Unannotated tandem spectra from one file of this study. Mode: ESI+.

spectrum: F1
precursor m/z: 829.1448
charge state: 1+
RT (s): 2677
peak_mz|height
167.0822|84
263.0880|51
272.1634|36
287.0581|53
389.9688|37
399.0560|76
438.2345|40
471.7213|35
545.0646|63
551.3094|48
571.0313|64
587.0738|37
588.0503|65
588.9980|73
589.0449|999
589.2075|53
590.0494|233
644.0920|76
706.9693|69
709.5480|65
722.8467|75
733.1546|67
739.4093|47
759.5110|74
760.9808|85
773.0895|35
814.9499|50
817.3911|56
818.1609|52
819.0805|42
821.6450|93
823.3887|133
824.0018|41
824.8976|87
825.2237|76
829.1402|305

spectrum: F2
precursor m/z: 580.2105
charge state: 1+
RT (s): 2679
peak_mz|height
86.0968|589
100.0442|151
153.0664|164
167.0851|656
168.0895|109
213.1656|181
215.1295|140
220.1745|375
223.1329|143
235.0650|147
251.1309|212
267.0860|158
281.2108|121
311.2363|214
320.1033|232
337.1167|827
338.1163|999
338.1618|173
338.1892|294
338.2317|176
339.2148|156
366.1538|171
381.2055|130
386.1691|119
403.1725|113
405.1287|189
413.9841|257
414.9497|121
460.0361|134
478.1190|157
483.2920|212
498.7437|141
516.2159|166
526.1661|145
546.2125|176
577.2770|251

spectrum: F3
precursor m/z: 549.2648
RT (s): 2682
peak_mz|height
104.1083|101
110.0700|167
167.0861|329
199.0191|54
253.1387|59
255.2135|66
256.0860|64
269.0462|36
296.0338|63
301.2134|52
302.1143|31
307.0500|117
311.1356|91
321.0240|28
331.1105|106
356.0744|38
356.2245|129
356.2632|53
372.2062|85
373.2328|313
373.3038|46
428.9248|52
437.1744|46
443.2820|69
458.3089|42
462.1533|47
477.2123|102
500.1414|30
506.1642|48
517.0597|27
530.9457|81
531.1653|42
531.1891|32
531.9432|61
534.3066|56
549.2670|999

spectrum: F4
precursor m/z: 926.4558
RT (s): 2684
peak_mz|height
84.0811|9
274.0858|10
322.1747|26
433.2130|9
546.2892|9
551.2760|11
555.2418|17
567.8596|10
584.6885|15
633.2958|11
764.3989|19
764.8733|11
772.7700|8
790.4026|14
793.4787|10
803.0950|16
803.4074|26
811.1409|9
828.3987|12
834.8010|17
836.4056|26
849.6669|17
870.1050|9
878.4858|12
889.9280|12
917.8287|20
918.6681|17
920.4553|23
920.7755|8
921.0964|17
921.1298|9
921.9448|15
923.6084|20
926.4550|999

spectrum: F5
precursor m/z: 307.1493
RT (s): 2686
peak_mz|height
51.0033|341
68.9637|279
79.0533|396
83.0856|207
112.0729|223
119.0478|109
127.0746|126
133.0623|121
138.0623|121
138.9826|161
139.0035|85
140.9955|113
151.0719|225
152.0361|151
167.0161|161
168.0632|185
170.0680|145
179.0098|162
185.0926|999
186.0960|249
197.0239|535
197.1258|166
203.8145|203
208.0444|175
217.0269|89
221.1459|142
223.0355|202
225.1220|90
233.0873|86
235.1658|111
238.0349|153
241.9407|100
243.0950|90
250.0175|134
261.1110|218
307.1503|257

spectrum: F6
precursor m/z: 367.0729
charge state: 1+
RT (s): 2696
peak_mz|height
59.0505|183
83.0853|38
90.0544|40
107.0850|36
111.1155|40
121.0639|42
123.0421|35
123.0789|75
135.0807|41
137.0597|33
137.0912|52
149.1000|43
151.1489|25
153.0472|47
155.1081|65
179.0693|27
184.0362|32
185.0939|238
186.0954|68
193.0842|23
199.1445|24
201.1498|33
211.0916|51
212.1268|37
238.0464|51
241.0302|999
242.0331|26
249.0509|41
259.2018|31
283.0570|40
289.1609|23
319.8401|24
323.2151|57
323.9640|26
334.7356|51
338.9444|46

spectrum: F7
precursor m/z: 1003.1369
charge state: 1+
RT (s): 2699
peak_mz|height
129.1014|61
154.9220|28
215.0562|65
244.0872|138
274.0941|29
275.0923|55
396.2296|29
633.1263|56
701.8820|48
737.7567|101
827.4580|39
850.0801|69
860.0889|120
877.7646|106
878.7744|80
936.1887|70
940.7093|47
944.4927|28
965.6412|53
976.1509|362
976.3093|120
976.4847|621
976.5809|29
976.7053|29
976.8178|824
977.0535|35
977.1544|503
977.4785|64
977.9019|32
983.5034|111
983.7651|155
983.9943|102
984.3032|29
984.5149|62
992.9208|73
1003.1353|999

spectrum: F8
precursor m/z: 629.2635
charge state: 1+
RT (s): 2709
peak_mz|height
44.0499|219
70.0676|637
101.0642|389
110.0724|389
124.0473|499
152.0376|162
178.8836|155
227.1181|606
255.1087|188
278.9871|173
281.2235|553
297.1176|797
312.1436|428
315.1357|999
339.2173|178
356.9956|201
390.6822|547
412.2266|316
415.1547|234
422.9904|139
434.2043|382
453.1628|388
453.1910|224
479.1887|638
545.2463|480
549.1000|224
556.1628|187
566.0791|287
567.2748|412
580.1967|252
593.2473|243
611.9583|308
612.1850|312
619.7874|505
621.2405|259
623.3229|632

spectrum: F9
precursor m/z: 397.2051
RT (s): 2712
peak_mz|height
60.0805|248
86.0957|610
104.0214|435
107.0864|405
126.0186|264
128.0701|244
139.1109|208
141.0900|565
144.0629|257
162.1102|242
163.0466|273
165.0410|238
181.0803|560
197.1086|552
207.0068|238
209.0775|221
219.1676|254
220.0810|302
235.0948|498
237.1468|358
244.1109|393
256.1085|298
263.1647|268
264.1675|304
277.1444|546
278.1284|299
281.1055|242
307.1102|211
311.1055|259
311.7426|216
314.1276|242
316.2250|392
335.1588|453
351.0135|324
354.0363|379
397.2072|999

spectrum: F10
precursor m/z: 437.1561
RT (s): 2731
peak_mz|height
84.0426|152
95.0859|171
122.0572|120
159.1133|122
170.9921|148
181.0792|142
207.1702|103
215.0910|215
228.1181|103
253.1191|132
261.1161|129
261.1789|96
279.0374|134
281.2240|225
300.1814|93
316.0978|107
321.1153|110
323.1445|142
325.1587|109
331.7078|89
333.1376|192
342.0888|249
348.0956|115
360.1084|999
361.2263|212
370.2082|110
374.1223|164
376.1359|93
377.2300|114
378.1463|93
402.1120|248
405.1061|253
415.4347|209
420.1354|226
421.1363|275
437.1604|87

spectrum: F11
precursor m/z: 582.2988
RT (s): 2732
peak_mz|height
60.0816|24
72.0813|28
84.0802|43
124.9960|39
155.0446|46
173.0792|27
184.0723|999
185.0771|35
273.1231|37
287.1387|41
289.1083|50
329.1054|28
370.1510|38
406.1297|66
412.0015|23
412.2016|23
455.5369|29
469.1494|44
484.2066|98
484.3717|22
491.0067|28
510.7765|44
518.0012|29
520.2989|30
536.9553|31
554.0458|58
564.0817|24
575.8896|53
576.2858|21
578.3747|32
582.3002|323

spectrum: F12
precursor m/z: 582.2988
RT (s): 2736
peak_mz|height
61.0104|33
70.0636|35
74.0977|56
86.0955|104
90.0908|23
100.0753|37
129.1024|36
131.0496|34
143.1205|23
155.0788|52
169.0834|38
184.0735|999
185.0733|54
207.1076|20
243.1320|46
251.1230|42
253.0903|31
282.1441|25
285.1115|33
321.0731|21
323.0961|24
351.2322|23
388.2475|48
410.1981|22
415.2044|34
433.1086|52
479.2133|34
494.2480|32
500.2512|29
519.2253|35
564.2028|25
582.3004|273

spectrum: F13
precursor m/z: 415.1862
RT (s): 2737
peak_mz|height
89.0581|223
109.1005|235
120.0776|181
141.0907|91
141.9930|97
142.9376|999
155.1049|139
179.1393|181
183.0008|93
201.0473|108
206.1227|156
213.0565|98
219.0923|180
221.0741|189
223.1648|137
227.0317|165
230.2030|140
233.1517|105
239.1581|269
254.1351|162
261.1154|168
267.1156|168
297.2033|117
297.2215|191
299.1299|116
328.0314|127
328.1415|175
329.0994|153
331.0649|122
337.2655|107
340.8406|216
347.3808|126
364.0867|110
365.8010|197
397.1241|143
397.1917|187

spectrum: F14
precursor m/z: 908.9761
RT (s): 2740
peak_mz|height
86.0953|13
102.0570|8
120.0702|10
129.0990|7
207.1079|20
273.1574|7
291.1627|16
423.2565|10
447.1790|6
474.2342|7
489.0121|5
556.2399|5
564.7009|16
711.9639|9
809.4011|20
822.0388|7
849.1326|11
872.8551|5
908.9739|999

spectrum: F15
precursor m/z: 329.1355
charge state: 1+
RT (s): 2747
peak_mz|height
57.0697|646
71.0485|999
85.0269|859
90.0909|368
98.9868|881
106.0661|710
132.0173|344
141.1283|577
162.0132|493
165.8703|567
168.0469|516
169.0193|630
187.0785|373
190.1291|495
196.0420|595
208.8026|484
211.0657|484
211.1349|401
212.0492|570
215.0175|429
218.1557|466
223.0677|343
227.0650|522
228.0292|524
247.0852|577
251.0943|553
254.1029|371
267.0664|399
269.1226|400
277.0687|372
283.0566|383
284.2626|375
285.1321|407
295.0815|576
297.1169|506
329.1393|704

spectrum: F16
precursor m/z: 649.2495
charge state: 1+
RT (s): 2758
peak_mz|height
86.0945|578
196.0965|272
214.1624|221
232.0586|401
234.1120|277
240.1000|233
270.2339|247
291.1335|334
297.1230|291
299.1360|528
353.1070|287
363.1596|232
381.1689|344
437.3649|228
446.0941|280
466.1986|214
468.1212|443
471.2729|240
496.1732|243
497.1510|804
505.2025|519
509.7898|259
512.1937|223
512.8997|338
530.2039|376
531.2212|357
575.1182|397
599.2358|641
613.8123|361
617.2542|297
631.2380|999
632.2441|618
638.0021|282
640.1970|224
640.3685|341
649.2491|584

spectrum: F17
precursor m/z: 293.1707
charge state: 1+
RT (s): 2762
peak_mz|height
43.0174|217
56.0517|203
71.0857|436
80.9420|229
81.0328|197
81.0698|292
82.0133|246
95.0850|245
109.1009|312
121.0987|328
122.9892|234
123.0794|368
133.9794|468
137.0553|238
147.9931|241
160.9925|296
161.1315|266
163.0688|287
192.0169|261
193.0271|185
194.1084|288
199.1226|383
211.0864|279
221.1082|268
224.0981|256
227.1187|183
228.1426|200
235.1281|282
236.8883|179
256.1211|269
257.1311|292
275.1544|317
282.1281|195
285.1181|189
286.1221|187
293.1707|999

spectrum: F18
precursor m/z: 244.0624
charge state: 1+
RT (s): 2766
peak_mz|height
56.9419|102
57.0701|796
59.9305|305
64.9275|170
68.9356|106
72.9370|170
92.0586|360
95.0843|685
96.0889|186
100.9571|999
100.9665|771
109.9635|195
109.9806|573
110.8820|531
124.1097|237
125.0948|291
127.9817|53
142.9932|85
154.1618|21
158.9705|671
160.1196|262
170.8660|396
170.9888|336
172.9863|274
175.0035|336
177.0673|148
183.0627|298
184.8633|245
198.9274|139
203.0095|149

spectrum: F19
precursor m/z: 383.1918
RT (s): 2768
peak_mz|height
43.0193|370
69.0695|519
80.0239|678
81.0705|427
81.9481|411
88.0201|999
89.0250|372
95.0334|788
116.0670|435
121.1005|584
123.0432|327
123.0779|779
126.0524|272
134.0234|761
134.0688|280
135.0781|316
145.0891|283
147.1160|533
152.9896|354
157.1009|395
170.8646|462
177.0876|430
187.1070|380
197.0730|409
199.0074|339
261.0554|359
263.1272|589
269.0499|290
283.0649|377
293.1339|397
296.9412|304
297.1260|390
321.1797|280
323.0839|543
323.1423|666
324.1059|344

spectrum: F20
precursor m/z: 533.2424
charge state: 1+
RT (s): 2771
peak_mz|height
69.0684|89
86.0976|186
101.0602|185
110.0329|193
126.9695|403
137.0564|307
147.1158|341
163.0398|363
199.0198|176
227.0551|164
228.1381|187
275.1129|291
287.1011|92
295.1532|255
304.0864|195
307.1195|91
321.2500|272
329.9927|105
348.8927|121
357.2060|999
357.7225|345
358.1614|257
389.2643|190
390.2654|193
399.1784|377
407.2748|98
415.0288|149
428.1011|92
428.2161|134
436.0890|238
457.2766|104
461.1085|220
505.0987|304
512.9937|94
515.2191|286
533.2376|874

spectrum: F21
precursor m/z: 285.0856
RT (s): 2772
peak_mz|height
58.9601|395
71.0860|282
97.0627|300
98.9875|263
113.9643|379
122.9885|251
123.0791|348
135.1149|388
137.0029|254
146.9872|482
152.9988|766
156.9933|260
158.9736|278
163.8742|244
165.0337|260
166.8673|311
167.0168|930
169.1326|274
193.0300|565
196.0282|297
197.0247|514
203.0523|214
205.8403|245
210.0307|315
211.0390|999
211.0867|376
219.0387|314
221.0588|806
223.0365|259
225.0979|294
239.0705|397
249.0555|735
253.0891|263
262.1209|313
267.0667|940
267.1137|416

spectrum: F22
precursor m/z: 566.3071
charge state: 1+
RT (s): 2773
peak_mz|height
69.0702|49
70.0650|26
98.9807|31
104.1046|35
121.0981|22
122.1052|62
147.1144|26
162.0650|30
184.0724|999
247.9595|52
337.1017|28
342.1760|30
375.1561|31
386.1789|44
391.1530|22
425.2223|33
432.1526|40
433.1539|25
451.1748|25
468.2170|191
469.2246|46
489.0060|26
489.1535|25
500.9184|43
507.1682|37
530.2923|23
549.1262|22
549.2310|32
566.3079|190

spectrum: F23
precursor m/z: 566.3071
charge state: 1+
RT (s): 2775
peak_mz|height
72.0833|35
80.9471|68
86.0963|102
100.1139|46
101.1153|35
113.0618|30
136.0722|31
154.9865|29
184.0724|999
209.1171|39
234.9451|44
236.8268|37
242.8869|35
246.0601|65
248.0759|36
348.1157|48
372.1315|29
386.1811|36
390.1164|28
390.2334|75
390.2588|42
394.1912|44
420.2404|36
433.1641|36
451.1798|49
468.2162|437
469.2185|37
491.1607|34
497.1989|32
507.1776|58
512.2632|42
522.3397|47
522.4824|38
545.8676|70
549.1353|39
566.3086|287

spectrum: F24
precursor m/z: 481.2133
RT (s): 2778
peak_mz|height
126.0201|158
127.0704|47
133.0997|91
134.9765|62
158.1043|55
172.1136|70
186.1039|42
213.1014|111
214.1671|126
233.1551|46
251.1218|88
253.0242|42
253.1373|40
271.1305|38
284.1057|50
285.1141|63
286.1235|55
305.0766|61
305.1715|272
306.2056|141
314.1441|39
317.2291|46
323.1820|57
324.0635|42
337.2518|78
347.0689|64
348.0880|40
408.1296|48
410.2674|74
416.1322|83
418.9208|64
452.2142|69
453.2213|590
454.1765|38
463.2260|46
481.2115|999

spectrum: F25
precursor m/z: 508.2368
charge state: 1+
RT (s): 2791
peak_mz|height
44.0523|41
70.0668|171
114.0697|41
128.0682|87
137.1329|51
148.0715|141
159.0926|41
176.1533|54
177.1310|43
193.9184|48
222.1047|72
271.0086|125
281.0463|49
295.1147|42
313.1090|61
314.2554|67
315.0868|49
315.1676|63
325.0924|92
336.0300|95
349.1063|58
350.1402|84
351.1678|74
361.0411|53
385.0414|59
386.1407|69
405.1700|79
409.0371|115
419.2379|78
448.2397|60
468.1080|45
473.1194|107
477.1214|42
488.2383|49
490.9918|82
508.2395|999

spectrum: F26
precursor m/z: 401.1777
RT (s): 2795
peak_mz|height
81.0329|142
83.1009|43
90.9778|53
91.0533|56
97.1006|149
102.0618|82
105.0712|102
119.0493|999
141.0516|41
143.1201|114
149.0402|47
154.9746|80
160.0986|41
161.1307|30
162.1346|116
179.0650|30
179.1007|57
184.0138|40
197.0729|33
229.0811|40
236.9783|52
237.0934|38
272.8602|35
273.0927|79
279.0182|58
279.8380|42
286.8801|39
295.0883|35
299.1419|35
313.1732|90
338.7643|41
339.2317|51
341.0592|67
347.1486|33
366.1527|41
393.1257|34

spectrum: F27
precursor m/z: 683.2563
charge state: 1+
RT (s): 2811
peak_mz|height
70.0658|694
80.9471|376
205.0947|481
229.1183|221
229.1478|266
233.0937|272
261.1440|239
287.1249|242
315.0952|865
317.1178|577
318.0844|650
333.1432|999
349.7724|221
359.1606|396
375.2103|504
401.6917|300
402.0271|247
417.1350|509
427.1512|227
443.1480|591
444.0552|264
461.1391|555
511.1978|625
529.1999|231
569.2004|380
571.7039|386
577.2685|299
581.3127|292
581.7517|372
587.1944|222
595.1771|292
605.6351|244
638.3284|223
648.2306|286
652.1636|329
683.2505|455

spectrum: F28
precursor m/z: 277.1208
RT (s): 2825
peak_mz|height
69.0685|641
70.0736|719
71.0492|488
79.0559|800
89.0470|599
90.0615|653
96.9697|274
109.0997|618
114.9463|645
121.1025|541
123.0822|227
128.9091|195
131.0869|202
135.0786|999
135.1205|351
141.0156|245
141.1257|954
147.0773|631
149.0235|942
151.1100|426
155.0101|736
158.8857|407
162.1379|490
165.9970|275
173.8631|319
179.1032|400
186.8075|312
197.1324|418
199.8895|521
200.0258|317
201.8834|733
215.0953|499
216.0959|240
216.8225|420
217.0421|400
233.1202|302

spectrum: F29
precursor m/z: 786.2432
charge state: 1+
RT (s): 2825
peak_mz|height
86.0963|110
156.0721|115
284.1188|107
297.0704|159
299.1383|118
301.1201|88
347.0987|95
395.2271|80
428.7634|95
477.1585|100
512.0101|137
514.1584|108
565.1977|64
573.2351|68
579.0383|80
592.2982|129
598.2389|586
599.2415|119
614.2095|158
614.2323|172
616.2465|999
617.2369|272
622.8081|206
642.3159|226
672.7347|175
698.0449|121
705.2719|83
724.9836|109
732.7887|203
747.1384|117
747.1848|137
750.2139|125
768.2164|386
779.8757|88
780.3962|305
786.2374|485

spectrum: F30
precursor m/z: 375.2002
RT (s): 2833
peak_mz|height
46.0645|476
71.0487|435
72.0806|440
81.0696|770
86.0961|525
87.0243|818
95.0876|316
107.0493|362
107.0882|999
116.0326|612
117.0686|397
121.0980|386
122.1035|564
125.0172|602
131.0859|397
135.0432|372
144.0096|692
147.1125|498
149.0194|582
163.1115|456
181.0466|374
188.0684|604
199.1107|612
201.0288|314
207.0640|733
236.1313|522
273.0742|510
279.2281|631
282.0280|333
285.1816|338
302.2203|334
315.1685|336
325.1190|675
329.1372|567
343.1047|645
357.2037|444

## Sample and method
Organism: Homo sapiens
MS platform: 6545 Q-TOF LC/MS
Project: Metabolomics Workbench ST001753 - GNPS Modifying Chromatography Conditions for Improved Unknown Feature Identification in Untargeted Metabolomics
